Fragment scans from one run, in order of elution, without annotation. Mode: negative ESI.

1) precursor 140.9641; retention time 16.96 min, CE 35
m/z	140.965	115.906	75.993	74.992	60.992	56.994	56.054
INTENSITY	28	15	64	1000	20	46	14

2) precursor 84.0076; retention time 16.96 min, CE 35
m/z	50.545
INTENSITY	1000

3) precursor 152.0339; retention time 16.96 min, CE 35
m/z	152.034	122.036	115.929	90.897	78.957
INTENSITY	1000	206	59	58	440

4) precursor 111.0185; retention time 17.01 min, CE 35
m/z	111.018	102.774	93.145	91.242	69.640	66.189	53.813
INTENSITY	1000	255	262	290	225	241	192

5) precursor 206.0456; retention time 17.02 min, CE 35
m/z	188.938	166.053	162.959	158.976	140.964	79.956	74.992	56.994
INTENSITY	82	1000	22	24	24	62	81	45

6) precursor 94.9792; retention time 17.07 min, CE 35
m/z	94.979	76.969	58.970
INTENSITY	783	1000	22

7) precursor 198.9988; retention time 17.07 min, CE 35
m/z	176.941	154.959	146.986	132.983	130.991	128.995	78.958	68.994	58.992
INTENSITY	46	119	124	20	31	1000	49	253	221

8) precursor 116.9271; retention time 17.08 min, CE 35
m/z	116.927	114.095	99.924	99.007	90.970	86.028	81.062	74.992	73.028	72.968	60.992	59.012	57.070
INTENSITY	1000	12	172	20	14	14	13	41	133	70	184	12	10

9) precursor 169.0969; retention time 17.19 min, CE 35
m/z	169.097	142.121	125.096	119.012	109.125	107.147	98.909	95.874	94.991	82.028	71.012
INTENSITY	1000	50	104	57	48	47	49	51	116	44	56

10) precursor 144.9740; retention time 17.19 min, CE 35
m/z	117.838	101.059	100.984	83.049	67.924	60.992	56.994
INTENSITY	53	210	153	118	48	176	1000

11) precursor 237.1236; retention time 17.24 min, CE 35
m/z	237.124	193.133	166.053	59.012
INTENSITY	1000	161	254	37

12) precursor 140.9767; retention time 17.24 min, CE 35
m/z	117.039	89.030	79.908	75.993	74.992	60.992	56.995
INTENSITY	30	16	17	36	1000	24	57

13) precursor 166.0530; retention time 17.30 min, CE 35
m/z	166.053	140.977	122.966	80.964	79.956	68.994	60.992	56.994
INTENSITY	1000	35	69	33	361	107	20	5

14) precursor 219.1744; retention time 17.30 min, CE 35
m/z	219.260	219.217	219.210	219.174	219.129	219.102	219.079
INTENSITY	12	5	10	1000	7	6	8

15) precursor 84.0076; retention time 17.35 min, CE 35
m/z	69.840	64.400
INTENSITY	889	1000

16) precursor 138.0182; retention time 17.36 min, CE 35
m/z	138.018	131.954	111.936	108.875	108.020	94.992	56.994
INTENSITY	1000	52	182	44	234	340	39

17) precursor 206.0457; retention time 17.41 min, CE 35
m/z	188.938	166.053	166.032	162.959	140.964	138.954	122.965	118.909	79.956	74.992	58.908	56.994	55.966
INTENSITY	138	1000	19	39	47	15	14	17	63	99	13	63	12

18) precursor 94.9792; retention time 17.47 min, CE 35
m/z	94.979	76.968	58.970
INTENSITY	782	1000	34

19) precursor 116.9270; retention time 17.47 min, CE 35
m/z	116.927	99.924	99.007	73.028	72.968	60.992	59.013
INTENSITY	1000	170	21	184	94	225	21

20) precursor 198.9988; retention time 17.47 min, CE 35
m/z	176.940	155.107	154.958	152.127	146.986	128.995	128.958	78.957	68.994	58.992	51.029
INTENSITY	39	15	71	15	156	1000	24	49	254	208	12

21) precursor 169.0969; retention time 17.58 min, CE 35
m/z	169.097	158.118	153.091	152.001	142.122	125.095	98.964	71.012
INTENSITY	1000	49	48	42	68	113	46	61

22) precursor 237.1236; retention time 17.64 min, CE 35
m/z	237.123	227.192	193.133	166.053
INTENSITY	1000	24	150	227

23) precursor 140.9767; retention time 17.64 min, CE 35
m/z	122.966	112.078	75.993	74.992	73.920	60.992	56.994	52.992
INTENSITY	53	19	49	1000	17	42	108	15

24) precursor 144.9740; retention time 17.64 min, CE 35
m/z	101.059	100.984	99.041	83.049	78.876	60.992	56.994
INTENSITY	97	186	72	63	24	158	1000

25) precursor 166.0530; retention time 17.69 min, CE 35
m/z	166.053	140.977	122.966	80.964	79.956	79.936	68.994	60.992	56.994
INTENSITY	1000	61	100	34	359	5	111	36	10

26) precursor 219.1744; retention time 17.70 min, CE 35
m/z	219.174	94.991
INTENSITY	1000	5

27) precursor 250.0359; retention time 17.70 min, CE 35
m/z	214.926	166.074	166.053	79.956	74.992	73.020	52.999
INTENSITY	47	21	1000	28	19	17	14

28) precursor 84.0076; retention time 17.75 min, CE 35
m/z	76.991	73.393	62.388	60.308	55.471	53.022
INTENSITY	912	880	1000	818	886	902

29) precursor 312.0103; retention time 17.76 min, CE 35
m/z	209.843	188.937	166.053	165.995	79.956	75.917	65.898
INTENSITY	18	42	1000	23	44	18	20

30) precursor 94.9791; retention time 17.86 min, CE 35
m/z	94.979	76.969	58.971
INTENSITY	771	1000	22

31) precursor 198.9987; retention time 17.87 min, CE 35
m/z	155.087	154.959	146.986	130.991	128.995	128.960	79.104	78.957	68.994	58.992
INTENSITY	15	28	156	21	1000	22	13	20	245	195

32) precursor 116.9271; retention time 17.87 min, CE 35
m/z	116.927	99.924	90.970	74.993	73.028	72.968	60.992	50.018
INTENSITY	1000	176	11	14	111	59	176	10

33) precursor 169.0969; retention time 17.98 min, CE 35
m/z	169.097	146.943	142.123	125.095	81.910	71.012	55.046	53.960
INTENSITY	1000	43	75	99	45	78	37	39

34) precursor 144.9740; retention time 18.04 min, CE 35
m/z	101.060	100.984	99.041	83.049	60.992	56.994
INTENSITY	14	177	55	13	128	1000

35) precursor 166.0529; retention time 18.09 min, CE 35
m/z	166.053	140.977	123.003	122.966	122.932	114.963	96.987	80.964	79.956	68.994	60.992	59.984	56.994
INTENSITY	1000	283	10	596	9	11	19	31	376	147	184	13	56

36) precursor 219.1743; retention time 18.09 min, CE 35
m/z	219.268	219.210	219.174	219.129	219.094
INTENSITY	10	14	1000	10	11

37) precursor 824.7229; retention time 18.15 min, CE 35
m/z	718.753	612.795	536.766	506.830	201.887	166.052	152.069
INTENSITY	201	1000	163	430	151	178	156

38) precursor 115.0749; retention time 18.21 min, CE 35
m/z	115.075	71.049	71.012	68.994	59.012
INTENSITY	422	120	1000	135	62

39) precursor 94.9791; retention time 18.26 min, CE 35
m/z	94.979	76.969	76.948	58.970
INTENSITY	800	1000	11	15

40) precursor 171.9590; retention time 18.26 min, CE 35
m/z	154.946	133.016	111.081	104.872	65.995
INTENSITY	219	112	145	110	1000

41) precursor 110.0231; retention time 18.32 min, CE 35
m/z	94.475	80.994	76.200	75.801	65.883	63.549	50.780
INTENSITY	912	983	863	819	1000	939	685

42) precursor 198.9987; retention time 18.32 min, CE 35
m/z	156.117	155.108	146.986	130.991	129.037	128.995	104.945	78.957	68.994	58.992
INTENSITY	17	18	142	21	20	1000	19	20	260	223

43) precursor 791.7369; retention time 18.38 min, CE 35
m/z	683.725	576.631	303.772	232.909	188.939	131.095
INTENSITY	989	871	909	827	1000	934

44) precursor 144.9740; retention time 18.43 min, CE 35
m/z	100.984	99.041	60.992	56.994
INTENSITY	169	27	143	1000

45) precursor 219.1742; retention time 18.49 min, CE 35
m/z	219.269	219.249	219.210	219.174	219.090
INTENSITY	10	6	10	1000	14

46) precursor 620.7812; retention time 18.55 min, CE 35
m/z	507.717	400.866	362.426	298.347	188.938	118.998	78.891	73.026
INTENSITY	325	1000	321	302	787	262	227	290

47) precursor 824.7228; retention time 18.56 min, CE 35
m/z	700.027	653.822	612.795	506.827	103.038	98.866	66.051
INTENSITY	489	396	1000	887	355	340	381

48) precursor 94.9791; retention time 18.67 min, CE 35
m/z	94.979	76.968	58.970
INTENSITY	796	1000	20

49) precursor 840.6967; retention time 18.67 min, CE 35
m/z	435.673	229.211	112.125
INTENSITY	1000	867	974

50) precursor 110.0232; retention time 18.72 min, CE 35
m/z	91.242	87.655	83.110	83.013	66.246	56.846	54.575	53.967
INTENSITY	1000	577	489	595	467	465	543	428

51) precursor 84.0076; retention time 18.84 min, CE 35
m/z	82.429	80.653	63.328	59.100	58.380
INTENSITY	1000	734	859	954	927

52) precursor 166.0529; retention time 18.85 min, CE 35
m/z	166.053	140.977	136.051	123.005	122.966	122.931	96.987	80.964	79.976	79.956	68.994	60.992	59.984	56.994
INTENSITY	1000	253	7	6	509	9	14	24	8	340	200	165	12	48

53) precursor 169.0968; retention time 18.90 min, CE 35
m/z	169.097	144.959	142.981	142.122	125.096	122.967	116.043	96.067
INTENSITY	1000	75	70	87	183	75	63	58

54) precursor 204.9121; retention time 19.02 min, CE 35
m/z	204.912	178.933	130.937	120.971	114.963	99.041	82.974	72.968	60.992	59.984	56.994
INTENSITY	1000	15	25	12	198	52	20	62	13	126	714

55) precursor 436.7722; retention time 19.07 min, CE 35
m/z	281.874	255.820	254.872	236.951	236.860	236.840	166.156	152.084	148.975	91.901	72.968
INTENSITY	13	12	37	13	1000	17	10	12	11	11	42

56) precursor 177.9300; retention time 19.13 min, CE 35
m/z	116.771	99.938	80.080	56.994	50.134
INTENSITY	954	1000	845	998	726

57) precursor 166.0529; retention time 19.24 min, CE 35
m/z	166.053	140.977	136.051	122.966	99.122	80.964	79.956	68.994	60.992	56.994
INTENSITY	1000	16	8	53	5	31	348	189	16	6

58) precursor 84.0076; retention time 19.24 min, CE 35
m/z	82.241	66.694	53.156
INTENSITY	985	807	1000

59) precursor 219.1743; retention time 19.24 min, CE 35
m/z	219.174	156.912	60.992
INTENSITY	1000	6	30

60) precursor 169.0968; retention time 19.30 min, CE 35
m/z	169.097	125.096	95.921	71.012
INTENSITY	1000	138	50	57

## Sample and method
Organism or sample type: Mus musculus
Mass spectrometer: Thermo Q Exactive Orbitrap
Run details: genotype: Akita diabetic dam; treatment: 13C-glucose infusion of dam for 3 hours; time: embryonic day 12; health: diabetic pregnancy (hyperglycemic); material: fetal heart; chromatography: HILIC; SeQuant ZIC-HILIC (150 x 2.1mm,5um)
Title: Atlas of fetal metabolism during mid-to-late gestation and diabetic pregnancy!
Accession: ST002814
